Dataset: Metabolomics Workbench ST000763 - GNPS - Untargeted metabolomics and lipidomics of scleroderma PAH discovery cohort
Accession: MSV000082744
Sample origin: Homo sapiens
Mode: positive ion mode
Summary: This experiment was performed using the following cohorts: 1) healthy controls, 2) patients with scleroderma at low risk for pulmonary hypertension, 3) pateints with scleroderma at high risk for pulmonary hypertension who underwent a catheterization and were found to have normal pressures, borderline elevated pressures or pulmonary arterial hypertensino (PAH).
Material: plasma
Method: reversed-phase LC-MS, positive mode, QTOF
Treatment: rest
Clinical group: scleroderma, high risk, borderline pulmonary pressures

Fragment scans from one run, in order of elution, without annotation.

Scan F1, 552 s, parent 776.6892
[
88.113  15
118.087  2
184.074  2
360.348  6
369.346  2
577.516  2
640.629  56
675.663  10
680.612  2
716.470  2
716.580  4
758.740  2
759.724  6
776.686  100
]

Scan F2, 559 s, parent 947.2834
[
59.063  3
862.570  1
887.602  1
912.563  1
947.281  100
]

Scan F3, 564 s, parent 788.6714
[
102.128  1
184.072  8
489.391  5
491.407  8
493.423  4
515.411  2
517.425  4
545.454  2
547.473  2
573.485  8
575.505  2
601.516  10
771.649  3
788.671  100
]

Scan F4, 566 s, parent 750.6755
[
88.113  18
451.381  1
453.386  1
477.394  2
479.406  1
491.403  1
493.425  1
505.424  1
549.488  6
563.506  1
715.589  1
715.662  1
748.157  1
750.671  100
]

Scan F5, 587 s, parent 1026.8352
[
88.112  1
429.372  34
430.383  5
445.369  13
446.375  4
659.442  1
660.463  3
662.468  1
873.686  2
899.734  1
941.703  1
966.702  2
1009.718  1
1026.830  100
]

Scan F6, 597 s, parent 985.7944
[
59.063  5
88.113  41
89.117  2
619.488  3
623.514  3
900.711  100
903.727  3
925.708  82
926.668  6
927.737  28
941.719  3
]

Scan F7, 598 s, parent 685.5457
[
162.133  1
299.259  1
317.211  9
368.338  1
369.350  9
370.352  12
370.373  1
385.329  1
411.363  1
440.375  1
468.400  1
668.565  1
668.600  3
685.548  100
]

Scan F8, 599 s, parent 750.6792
[
88.113  84
697.708  5
715.699  5
733.666  5
733.761  3
748.177  8
750.672  100
]

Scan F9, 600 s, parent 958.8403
[
599.501  2
611.505  2
637.518  6
800.674  2
875.716  6
876.712  100
941.775  5
]

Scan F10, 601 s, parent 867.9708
[
88.113  57
89.115  23
551.511  14
563.769  11
563.789  77
564.803  100
565.808  25
578.512  27
579.522  25
580.520  43
593.505  13
611.878  87
612.889  52
807.687  14
]

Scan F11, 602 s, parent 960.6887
[
809.737  2
859.722  1
875.705  68
878.724  4
901.667  2
902.731  21
925.785  5
943.802  5
960.687  100
]

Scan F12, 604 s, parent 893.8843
[
88.112  74
89.116  19
576.377  42
577.512  32
578.518  25
579.513  27
580.522  22
605.548  15
816.654  20
825.683  58
828.661  100
858.712  85
876.730  20
890.987  18
]

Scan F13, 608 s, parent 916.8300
[
88.113  47
601.516  5
603.533  15
605.549  1
899.762  2
916.826  100
]

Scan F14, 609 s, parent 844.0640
[
263.250  14
826.758  100
]

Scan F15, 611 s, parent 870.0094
[
264.266  53
265.269  54
571.461  27
579.512  27
588.566  37
589.611  52
599.523  37
782.544  21
782.568  23
782.601  75
811.662  33
852.676  44
852.722  100
855.752  67
]

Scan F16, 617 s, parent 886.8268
[
263.237  5
563.503  4
575.502  6
587.502  68
589.516  100
591.532  13
599.502  63
601.516  66
603.533  5
613.517  8
615.531  5
627.533  4
851.746  6
869.757  52
]

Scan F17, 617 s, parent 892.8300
[
88.113  37
575.381  1
575.503  1
577.517  7
605.552  1
612.506  1
827.658  2
857.705  2
875.721  1
889.964  1
892.821  100
]

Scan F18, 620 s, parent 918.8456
[
88.113  52
603.532  2
605.549  1
612.883  2
613.890  35
614.893  13
915.915  2
918.841  100
]

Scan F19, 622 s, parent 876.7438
[
263.237  5
575.502  44
576.504  89
577.509  98
578.519  87
579.522  84
601.518  41
602.520  96
603.523  100
604.537  13
605.539  12
841.752  7
859.764  43
873.983  5
]

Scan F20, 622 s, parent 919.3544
[
612.886  11
613.889  75
614.892  96
615.900  17
916.411  2
919.351  100
]

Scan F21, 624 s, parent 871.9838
[
237.241  17
549.459  13
572.572  100
574.496  43
574.545  4
575.511  22
576.493  19
598.479  9
600.499  22
601.522  26
784.586  20
854.726  60
854.761  16
854.832  47
]

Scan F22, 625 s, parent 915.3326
[
609.864  7
610.871  49
611.877  53
612.883  35
613.889  15
614.892  2
915.328  100
]

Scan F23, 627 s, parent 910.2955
[
563.504  4
605.841  12
606.847  14
607.847  13
608.856  10
609.864  9
610.875  8
611.876  5
612.878  2
628.555  2
817.496  3
831.529  2
892.780  2
910.300  100
]

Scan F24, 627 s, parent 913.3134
[
591.533  28
592.538  13
608.861  18
609.866  21
610.873  17
611.878  11
612.886  7
613.518  7
614.620  5
625.518  7
894.861  17
895.857  5
896.779  5
913.318  100
]

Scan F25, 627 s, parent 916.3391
[
602.519  1
610.875  2
611.878  34
612.884  31
613.891  11
614.891  1
616.537  1
618.547  1
916.339  100
]

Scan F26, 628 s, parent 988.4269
[
88.113  9
830.725  1
882.894  1
903.740  1
905.761  1
906.758  13
907.551  1
928.449  1
928.745  1
930.780  2
988.424  100
]

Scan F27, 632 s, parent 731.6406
[
59.064  100
184.070  70
385.375  13
410.372  14
]

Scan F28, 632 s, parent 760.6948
[
88.077  10
88.113  48
116.143  4
184.073  40
185.079  1
725.723  1
760.688  100
]

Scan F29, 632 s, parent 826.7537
[
523.461  3
524.477  12
525.475  10
551.501  28
552.509  99
553.511  100
579.537  5
580.538  10
581.546  15
]

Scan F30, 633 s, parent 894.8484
[
88.112  8
551.509  2
577.394  2
577.514  8
578.523  7
593.520  2
612.599  3
623.501  10
829.662  15
834.740  4
859.689  17
859.753  2
877.866  2
894.842  100
]

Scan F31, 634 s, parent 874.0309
[
574.499  50
574.594  54
575.511  51
576.512  100
577.503  27
578.518  25
599.505  43
600.485  35
600.508  32
601.522  33
616.632  31
856.751  35
856.828  45
856.863  22
]

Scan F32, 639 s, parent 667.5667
[
135.116  4
147.116  5
149.132  3
161.132  6
175.147  3
189.163  2
233.225  3
243.210  4
244.213  3
257.225  3
259.241  3
287.272  3
369.349  90
370.353  100
]

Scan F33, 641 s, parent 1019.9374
[
369.351  14
370.354  17
371.358  5
649.586  1
650.593  1
651.587  1
730.658  1
738.696  1
739.694  1
934.788  1
1019.938  100
]

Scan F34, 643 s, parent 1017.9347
[
102.128  1
161.129  1
369.351  30
649.596  1
729.677  1
737.695  1
744.644  1
932.769  1
935.777  1
957.697  1
957.721  2
957.787  2
959.807  4
1017.929  100
]

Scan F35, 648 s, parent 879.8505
[
552.507  2
577.518  50
578.521  98
579.534  57
580.537  94
605.549  48
606.553  100
608.568  2
862.792  4
]

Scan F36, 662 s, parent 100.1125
[
53.043  5
55.058  100
58.069  7
70.066  4
83.087  82
100.114  100
]

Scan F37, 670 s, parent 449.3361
[
59.063  45
88.115  3
102.128  5
167.166  1
350.340  4
362.205  1
362.227  1
366.183  1
366.220  3
371.909  1
431.102  1
449.341  100
]

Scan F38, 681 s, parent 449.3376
[
59.062  49
88.112  2
102.127  3
350.338  3
366.188  1
407.201  1
449.341  100
]

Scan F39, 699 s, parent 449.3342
[
59.063  54
88.113  2
102.127  3
350.343  2
366.190  1
449.338  100
]

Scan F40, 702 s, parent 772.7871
[
97.102  2
111.117  2
125.133  2
279.232  3
298.274  3
475.523  34
492.551  5
517.499  2
571.615  3
643.639  3
755.763  71
772.789  100
]

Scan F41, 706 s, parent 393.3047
[
57.073  3
71.087  5
113.133  4
114.136  2
149.023  100
150.026  94
151.028  59
167.034  11
168.037  13
169.038  9
263.156  3
280.162  6
281.164  12
333.021  3
]

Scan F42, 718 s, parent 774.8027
[
97.102  2
111.117  2
125.132  2
184.073  3
245.228  2
263.237  3
281.249  2
300.290  3
475.523  49
477.537  2
492.551  5
739.770  3
757.781  20
774.807  100
]

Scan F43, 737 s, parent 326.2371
[
88.113  100
89.117  6
102.129  4
107.968  3
127.087  3
197.089  2
197.134  3
225.123  3
239.148  9
265.954  5
265.992  6
266.988  4
284.191  3
309.226  11
]

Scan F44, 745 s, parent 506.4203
[
88.113  15
102.128  4
116.144  100
506.420  37
]

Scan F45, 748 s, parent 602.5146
[
88.076  1
88.113  36
385.322  1
413.266  1
417.263  1
525.217  2
537.257  2
542.913  2
585.444  1
602.515  100
]

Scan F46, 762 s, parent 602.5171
[
88.079  1
88.113  37
212.114  1
417.262  2
525.219  2
537.248  2
542.822  1
602.516  100
]

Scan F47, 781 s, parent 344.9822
[
88.114  9
98.985  8
104.993  17
165.005  7
181.015  44
222.908  9
225.008  6
240.921  6
241.073  10
262.981  84
328.014  16
328.081  91
328.203  7
344.985  100
]

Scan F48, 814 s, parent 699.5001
[
120.965  1
429.238  1
579.534  17
601.516  24
639.158  1
699.492  100
]

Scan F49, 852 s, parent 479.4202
[
88.114  100
89.117  23
]

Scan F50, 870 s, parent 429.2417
[
59.063  1
88.114  7
89.116  2
102.128  5
103.131  2
165.091  5
325.010  1
342.203  1
366.979  1
371.164  2
376.924  1
383.330  4
385.018  1
429.240  100
]

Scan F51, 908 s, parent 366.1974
[
88.113  62
201.045  10
223.107  4
279.093  100
282.182  3
324.197  2
331.248  5
366.199  37
]

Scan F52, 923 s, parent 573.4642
[
59.063  19
88.112  1
413.270  1
415.283  1
453.182  1
455.207  1
513.180  2
513.237  2
522.299  1
538.492  2
556.420  3
573.465  100
]

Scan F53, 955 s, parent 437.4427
[
88.113  100
102.131  6
149.023  29
150.025  10
167.037  6
256.962  6
350.219  11
350.342  12
354.210  4
377.204  9
377.239  6
392.289  37
420.319  7
437.448  63
]

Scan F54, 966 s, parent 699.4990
[
120.966  1
429.243  1
579.534  17
601.516  23
699.492  100
]

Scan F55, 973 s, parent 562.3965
[
88.113  21
102.128  1
116.144  1
359.166  1
413.266  1
502.117  1
504.198  2
562.401  100
]

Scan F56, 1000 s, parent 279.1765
[
54.989  2
88.113  29
98.976  100
121.029  3
149.023  71
158.012  5
158.996  44
159.033  74
173.051  3
201.046  26
205.086  7
219.018  3
219.054  23
219.090  19
]

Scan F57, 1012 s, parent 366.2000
[
88.113  62
201.046  10
223.107  4
279.093  100
282.180  2
324.191  3
331.249  3
366.199  32
]

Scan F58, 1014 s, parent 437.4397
[
88.113  100
102.129  5
149.022  25
150.026  11
256.965  9
350.214  4
350.229  4
350.341  18
354.207  6
377.196  12
377.244  11
392.286  36
420.322  4
437.445  74
]

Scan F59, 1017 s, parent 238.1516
[
84.082  16
88.113  100
95.025  3
112.051  8
113.034  3
137.037  6
137.070  5
154.061  6
154.097  12
155.084  6
179.083  4
196.107  15
196.145  32
221.154  15
]

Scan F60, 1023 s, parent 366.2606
[
88.113  65
201.046  10
223.107  5
279.093  100
279.183  2
282.181  3
324.190  2
331.255  4
366.264  24
]
